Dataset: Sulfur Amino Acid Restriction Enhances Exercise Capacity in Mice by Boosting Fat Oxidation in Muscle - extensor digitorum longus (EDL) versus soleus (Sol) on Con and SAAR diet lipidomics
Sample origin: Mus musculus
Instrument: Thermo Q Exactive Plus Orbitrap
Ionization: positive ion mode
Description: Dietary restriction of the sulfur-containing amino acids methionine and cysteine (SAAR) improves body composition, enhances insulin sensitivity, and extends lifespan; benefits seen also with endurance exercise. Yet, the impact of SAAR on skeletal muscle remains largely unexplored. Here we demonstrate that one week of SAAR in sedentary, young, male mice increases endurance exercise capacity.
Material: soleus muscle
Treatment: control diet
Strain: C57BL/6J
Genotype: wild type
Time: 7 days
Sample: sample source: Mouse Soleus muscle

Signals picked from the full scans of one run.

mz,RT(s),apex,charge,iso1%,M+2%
623.368,1054,2.1e6,1,44,-
682.429,1054,1.0e6,-,-,-
802.691,1054,1.0e6,1,48,-
511.242,1054,4.8e5,-,-,-
738.503,1054,4.4e5,-,-,-
343.054,1054,4.1e5,-,-,-
814.690,1054,3.9e5,-,-,-
399.117,1054,3.0e5,-,-,-
912.764,1056,2.5e6,1,56,-
740.676,1056,2.1e6,1,52,-
712.644,1056,1.5e6,-,-,-
383.315,1056,1.5e6,-,-,-
858.717,1056,9.8e5,1,69,-
613.570,1056,7.8e5,1,61,-
341.304,1056,7.5e5,-,-,-
886.724,1056,6.9e5,1,55,-
744.613,1056,5.6e5,1,59,-
647.558,1056,5.0e5,-,-,-
630.597,1056,4.4e5,-,-,-
430.375,1056,3.7e5,-,-,-
908.733,1056,3.4e5,-,-,-
728.640,1056,3.3e5,-,-,-
698.628,1056,3.1e5,-,-,-
824.654,1057,1.5e6,1,59,-
668.618,1057,1.0e6,-,-,-
974.837,1057,9.9e5,1,69,-
551.503,1057,9.5e5,1,38,-
563.575,1057,7.8e5,1,42,-
580.602,1057,7.8e5,1,48,-
812.733,1057,5.5e5,1,55,-
661.537,1057,4.9e5,-,-,-
684.555,1057,3.5e5,-,-,-
866.744,1057,3.1e5,-,-,-
588.477,1059,1.8e6,1,50,-
834.717,1059,1.4e6,-,-,-
609.582,1059,6.1e5,-,-,-
787.747,1060,2.2e6,-,-,-
909.714,1060,1.7e6,1,54,-
986.837,1060,1.2e6,1,61,-
954.774,1060,6.1e5,-,-,-
791.499,1060,3.9e5,-,-,-
494.529,1060,3.5e5,-,-,-
591.570,1060,3.0e5,-,-,-
854.745,1061,2.0e6,-,-,-
549.487,1061,7.8e5,1,52,-
288.289,1061,6.3e5,-,-,-
819.737,1061,5.8e5,1,43,-
821.722,1061,4.5e5,-,-,-
811.720,1061,3.5e5,-,-,-
409.330,1063,1.9e6,1,26,-
687.552,1063,1.5e6,1,51,-
577.518,1063,1.3e6,1,36,-
754.655,1063,1.2e6,1,49,-
723.623,1063,8.5e5,1,46,-
724.644,1063,7.9e5,1,41,-
747.623,1063,6.4e5,-,-,-
808.702,1063,6.1e5,-,-,-
780.755,1063,5.5e5,-,-,-
867.705,1063,4.7e5,1,72,-
952.759,1063,4.5e5,1,64,-
547.472,1063,4.2e5,-,-,-
384.318,1063,3.7e5,-,-,-
257.226,1063,3.2e5,-,-,-
683.171,1063,3.1e5,-,-,-
892.759,1064,8.9e5,1,61,-
594.618,1064,8.7e5,1,40,-
756.612,1064,7.7e5,1,47,-
652.659,1064,4.6e5,1,46,-
955.778,1064,4.4e5,-,-,-
694.633,1064,4.0e5,-,-,-
932.825,1064,3.6e5,-,-,-
591.395,1064,3.6e5,-,-,-
761.677,1064,3.6e5,-,-,-
850.749,1064,3.5e5,-,-,-
744.679,1064,3.3e5,-,-,-
651.684,1064,3.0e5,-,-,-
759.671,1066,2.7e6,-,-,-
935.730,1066,2.1e6,1,61,-
884.733,1066,1.7e6,1,55,-
577.591,1066,8.3e5,1,40,-
664.696,1066,6.1e5,1,52,-
770.628,1066,5.9e5,1,52,94
793.610,1066,5.0e5,1,56,-
468.382,1066,3.5e5,-,-,-
529.461,1067,2.1e6,1,33,-
958.806,1067,1.1e6,1,72,-
749.546,1067,7.7e5,-,-,-
258.279,1067,5.4e5,-,-,-
800.653,1067,4.9e5,-,-,-
792.604,1067,3.5e5,-,-,-
828.687,1067,3.1e5,-,-,-
473.398,1067,3.1e5,-,-,-
978.775,1067,3.0e5,-,-,-
814.669,1068,1.5e6,1,56,17
713.567,1068,1.1e6,1,48,-
664.659,1068,1.0e6,-,-,-
575.503,1068,1.0e6,1,34,-
835.720,1068,7.7e5,-,-,-
863.536,1068,6.7e5,-,-,-
780.671,1068,6.6e5,1,45,-
784.457,1068,4.9e5,-,-,-
826.670,1068,4.7e5,-,-,-
874.726,1068,3.5e5,-,-,-
854.727,1068,3.4e5,-,-,-
737.648,1070,1.0e6,-,-,-
847.737,1070,6.4e5,1,45,-
786.413,1070,4.8e5,-,-,-
411.346,1070,3.5e5,-,-,-
573.487,1070,3.4e5,-,-,-
860.879,1070,3.3e5,-,-,-
790.690,1071,3.1e6,1,56,-
670.597,1071,2.1e6,1,46,-
786.651,1071,1.0e6,1,44,-
918.775,1071,9.6e5,1,61,-
699.548,1071,8.5e5,1,52,-
800.669,1071,7.6e5,1,50,-
300.231,1071,5.8e5,-,-,-
893.721,1071,5.2e5,1,63,-
435.346,1071,4.4e5,-,-,-
423.455,1071,3.0e5,-,-,-
885.714,1072,8.0e5,-,-,-
828.649,1072,4.7e5,1,60,-
314.247,1072,4.6e5,-,-,-
876.764,1072,4.6e5,1,62,-
950.837,1072,4.4e5,1,62,-
572.524,1072,3.5e5,-,-,-
910.748,1074,1.9e6,1,60,-
900.741,1074,9.4e5,1,53,-
962.837,1074,8.4e5,1,62,-
758.628,1074,7.8e5,1,54,-
843.706,1074,6.4e5,1,53,-
980.827,1074,3.6e5,-,-,-
804.706,1075,2.9e6,1,51,13
602.493,1075,2.4e6,1,41,12
818.719,1075,8.4e5,1,57,-
762.660,1075,5.4e5,1,63,-
902.780,1075,3.7e5,1,61,-
873.754,1075,3.1e5,-,-,-
816.705,1077,1.1e6,1,70,-
829.727,1077,6.4e5,-,-,-
930.810,1077,6.3e5,1,55,-
601.518,1077,4.2e5,1,41,-
739.584,1077,4.1e5,-,-,-
936.816,1077,3.0e5,-,-,-
271.241,1078,1.7e6,1,20,-
911.730,1078,1.7e6,1,59,-
976.853,1078,9.5e5,1,72,25
956.790,1078,8.0e5,1,70,-
522.560,1078,5.3e5,-,-,-
437.471,1078,4.4e5,-,-,-
739.702,1078,4.0e5,-,-,-
255.210,1078,3.6e5,-,-,-
369.351,1078,3.6e5,-,-,-
860.733,1079,3.2e6,1,56,-
988.853,1079,1.0e6,1,71,-
784.645,1079,3.8e5,1,69,-
944.791,1079,3.1e5,-,-,-
855.743,1081,1.5e6,1,51,-
636.665,1081,7.4e5,1,47,-
790.836,1081,6.7e5,1,54,-
962.677,1081,5.7e5,1,81,-
879.782,1081,3.2e5,-,-,-
836.733,1082,2.8e6,1,59,-
392.287,1082,1.3e6,-,-,-
869.721,1082,1.2e6,1,56,-
626.571,1082,1.0e6,1,34,-
527.482,1082,9.0e5,1,34,-
830.726,1082,4.6e5,1,59,-
976.693,1082,4.4e5,1,65,-
937.745,1084,1.7e6,1,67,-
960.821,1084,1.2e6,1,61,-
613.447,1084,1.1e6,1,40,-
570.545,1084,5.8e5,1,41,-
553.519,1084,4.0e5,-,-,-
705.601,1084,4.0e5,-,-,-
894.774,1084,3.5e5,1,58,-
678.675,1084,3.4e5,-,-,-
840.764,1085,2.6e6,1,60,18
772.644,1085,1.6e6,1,51,-
583.425,1085,1.4e6,1,36,-
842.665,1085,1.4e6,1,59,17
842.721,1085,3.3e5,-,-,-
823.738,1085,3.2e5,-,-,-
754.691,1086,3.1e6,1,49,16
956.827,1086,9.5e5,1,64,-
551.503,1086,7.5e5,1,35,-
740.676,1086,7.3e5,1,51,-
529.461,1086,6.0e5,-,-,-
904.795,1086,5.9e5,1,71,-
611.597,1086,4.2e5,-,-,-
768.708,1088,1.2e6,1,50,-
896.740,1088,6.5e5,-,-,-
584.561,1088,5.0e5,-,-,-
958.806,1089,1.4e6,1,54,-
849.754,1089,8.1e5,1,66,-
411.346,1089,7.9e5,1,36,-
948.857,1089,7.4e5,1,70,-
637.613,1089,4.8e5,-,-,-
936.858,1089,4.5e5,1,64,-
968.827,1089,3.8e5,1,86,-
609.637,1089,3.1e5,-,-,-
766.691,1091,2.3e6,1,53,-
738.661,1091,1.6e6,1,48,-
920.791,1091,6.5e5,1,73,-
906.810,1091,5.3e5,-,-,-
782.685,1091,3.9e5,-,-,-
751.654,1091,3.7e5,-,-,-
577.518,1092,1.4e6,1,36,-
895.737,1092,1.4e6,-,-,-
437.362,1092,8.5e5,-,-,-
888.707,1092,7.1e5,1,75,-
678.711,1092,7.0e5,1,56,-
982.842,1092,6.4e5,1,65,-
591.607,1092,5.7e5,-,-,-
770.713,1092,4.6e5,-,-,-
791.732,1092,4.5e5,-,-,-
940.795,1092,4.5e5,1,67,-
854.743,1092,3.5e5,-,-,-
767.779,1092,3.4e5,-,-,-
546.284,1092,3.1e5,-,-,-
784.728,1093,1.4e6,-,-,-
747.679,1093,1.4e6,-,-,-
715.583,1093,1.2e6,1,47,-
730.681,1093,1.1e6,-,-,-
608.633,1093,7.3e5,-,-,-
522.560,1093,7.3e5,1,42,-
464.373,1093,5.8e5,-,-,-
646.941,1093,5.5e5,-,-,-
878.779,1093,5.4e5,-,-,-
913.745,1093,5.1e5,1,58,-
921.751,1093,4.8e5,1,56,-
806.685,1093,4.0e5,-,-,-
874.750,1093,3.4e5,-,-,-
962.872,1093,3.4e5,-,-,-
914.722,1093,3.0e5,-,-,-
800.666,1095,2.1e6,1,73,19
681.418,1095,1.4e6,1,46,25
647.984,1095,1.1e6,1,49,-
528.477,1095,1.0e6,1,49,-
622.649,1095,9.4e5,1,52,-
598.555,1095,5.7e5,-,-,-
669.438,1095,5.5e5,-,-,-
875.769,1095,4.8e5,-,-,-
609.666,1095,3.4e5,-,-,-
680.691,1095,3.0e5,-,-,-
478.388,1096,2.2e6,1,34,-
790.729,1096,2.1e6,-,-,-
539.482,1096,1.1e6,1,38,-
646.928,1096,9.5e5,-,-,-
511.450,1096,9.0e5,-,-,-
692.727,1096,8.6e5,1,50,-
741.599,1096,8.2e5,1,45,-
764.676,1096,7.7e5,1,49,-
857.757,1096,4.8e5,1,56,-
556.507,1096,3.1e5,-,-,-
798.650,1096,3.0e5,-,-,-
746.676,1098,2.6e6,-,-,-
820.738,1098,2.0e6,1,62,16
628.466,1098,1.7e6,-,-,-
603.534,1098,4.3e5,-,-,-
399.177,1098,3.8e5,-,-,-
708.511,1098,3.4e5,-,-,-
900.765,1098,3.2e5,-,-,-
818.720,1099,1.7e6,1,64,-
846.727,1099,5.5e5,1,44,-
542.492,1099,5.3e5,-,-,-
946.807,1099,4.1e5,1,57,-
525.466,1100,1.9e6,1,45,-
944.827,1100,9.1e5,1,65,-
785.731,1100,8.5e5,-,-,-
605.623,1100,7.2e5,1,46,-
698.628,1100,5.8e5,-,-,-
939.761,1100,5.4e5,1,71,-
845.721,1100,5.0e5,-,-,-
731.684,1100,4.7e5,-,-,-
971.845,1100,4.7e5,-,-,-
891.568,1100,3.7e5,-,-,-
812.488,1100,3.1e5,-,-,-
770.762,1100,3.0e5,-,-,-
880.759,1102,1.7e6,-,-,-
871.737,1102,1.3e6,1,57,21
760.674,1102,1.2e6,-,-,-
932.825,1102,8.0e5,1,66,-
743.676,1102,6.6e5,-,-,-
837.520,1102,4.9e5,-,-,-
629.470,1102,3.9e5,-,-,-
814.444,1102,3.5e5,-,-,-
836.675,1102,3.4e5,1,65,-
832.699,1102,3.1e5,-,-,-
832.738,1103,1.6e6,1,57,17
828.698,1103,1.0e6,1,53,-
556.529,1103,7.1e5,-,-,-
727.578,1103,6.8e5,1,54,-
767.615,1103,5.1e5,-,-,-
395.225,1103,4.4e5,-,-,-
936.765,1103,3.8e5,-,-,-
938.780,1103,3.2e5,-,-,-
774.659,1105,1.7e6,1,51,-
958.842,1105,9.8e5,1,69,-
844.737,1105,8.3e5,1,58,-
946.842,1105,7.8e5,1,71,-
970.842,1105,7.2e5,-,-,-
377.214,1105,4.7e5,-,-,-
893.721,1105,4.6e5,-,-,-
479.319,1105,4.1e5,-,-,-
798.691,1105,4.1e5,-,-,-
724.644,1106,2.2e6,1,47,13
786.600,1106,1.6e6,1,37,-
760.585,1106,1.4e6,-,-,-
758.569,1106,1.1e6,-,-,-
810.599,1106,9.3e5,-,-,-
782.569,1106,8.7e5,-,-,-
972.858,1106,7.0e5,1,73,-
300.232,1106,6.4e5,-,-,-
734.569,1106,5.0e5,-,-,-
619.638,1106,4.5e5,-,-,-
753.567,1106,4.5e5,-,-,-
255.210,1106,3.4e5,-,-,-
767.582,1106,3.3e5,-,-,-
269.226,1106,3.0e5,-,-,-
812.675,1107,1.6e6,1,60,-
988.787,1107,9.2e5,1,65,24
901.682,1107,9.1e5,1,67,-
826.691,1107,5.6e5,-,-,-
943.814,1107,4.0e5,-,-,-
600.556,1107,3.1e5,-,-,-
907.813,1107,3.0e5,-,-,-
358.200,1109,3.0e6,1,22,-
394.221,1109,1.9e6,-,-,-
376.211,1109,1.7e6,-,-,-
960.821,1109,1.7e6,1,68,-
869.799,1109,7.8e5,1,35,-
466.258,1109,7.3e5,-,-,-
934.841,1109,6.9e5,1,63,-
451.486,1109,6.3e5,-,-,-
832.882,1109,5.0e5,1,69,-
314.247,1109,4.8e5,-,-,-
902.779,1109,3.7e5,1,57,-
468.513,1109,3.2e5,-,-,-
858.753,1110,1.1e6,1,63,-
870.753,1110,7.8e5,1,45,-
818.733,1110,5.7e5,-,-,-
793.631,1110,5.3e5,-,-,-
892.722,1110,4.6e5,-,-,-
833.604,1110,4.4e5,-,-,-
985.860,1110,3.7e5,-,-,-
796.739,1110,3.4e5,-,-,-
984.857,1110,3.4e5,-,-,-
550.592,1110,3.2e5,-,-,-
782.722,1112,8.5e5,1,47,-
654.602,1112,5.5e5,-,-,-
465.502,1112,4.9e5,-,-,-
418.222,1112,4.5e5,-,-,-
911.809,1112,3.1e5,-,-,-
607.493,1113,7.4e5,-,-,-
919.737,1113,4.4e5,-,-,-
540.534,1113,3.6e5,-,-,-
808.703,1113,3.4e5,-,-,-
572.539,1114,2.0e6,1,46,-
877.783,1114,3.9e5,-,-,-
937.823,1114,3.1e5,-,-,-
853.680,1116,2.9e6,1,53,94
808.739,1116,1.8e6,1,54,15
598.576,1116,7.0e5,-,-,-
813.386,1116,6.6e5,-,-,-
960.857,1116,5.8e5,1,64,-
968.910,1116,5.2e5,1,93,-
685.517,1116,4.9e5,-,-,-
940.737,1116,4.7e5,-,-,-
549.393,1116,4.2e5,-,-,-
581.549,1116,4.1e5,-,-,-
465.444,1116,3.9e5,-,-,-
952.884,1116,3.6e5,-,-,-
700.606,1116,3.3e5,-,-,-
819.735,1116,3.1e5,-,-,-
976.889,1116,3.1e5,-,-,-
891.696,1117,2.6e6,1,68,21
713.549,1117,2.5e6,1,69,18
535.377,1117,2.2e6,1,40,-
603.440,1117,2.1e6,1,41,-
467.315,1117,1.9e6,1,35,-
577.424,1117,1.6e6,1,48,-
854.700,1117,1.6e6,1,66,71
509.362,1117,1.5e6,1,33,-
441.299,1117,1.4e6,1,40,-
399.252,1117,1.3e6,1,33,-
811.918,1117,1.2e6,1,67,-
884.712,1117,1.2e6,1,84,29
659.502,1117,1.2e6,1,58,-
523.377,1117,1.1e6,1,38,-
591.440,1117,1.1e6,1,57,-
826.668,1117,1.1e6,1,61,-
455.314,1117,1.1e6,1,37,-
331.189,1117,9.9e5,-,-,-
777.615,1117,9.2e5,1,65,-
699.533,1117,8.6e5,1,45,-
373.236,1117,7.5e5,-,-,-
507.346,1117,6.5e5,1,42,-
833.584,1117,6.2e5,-,-,-
575.409,1117,6.0e5,-,-,-
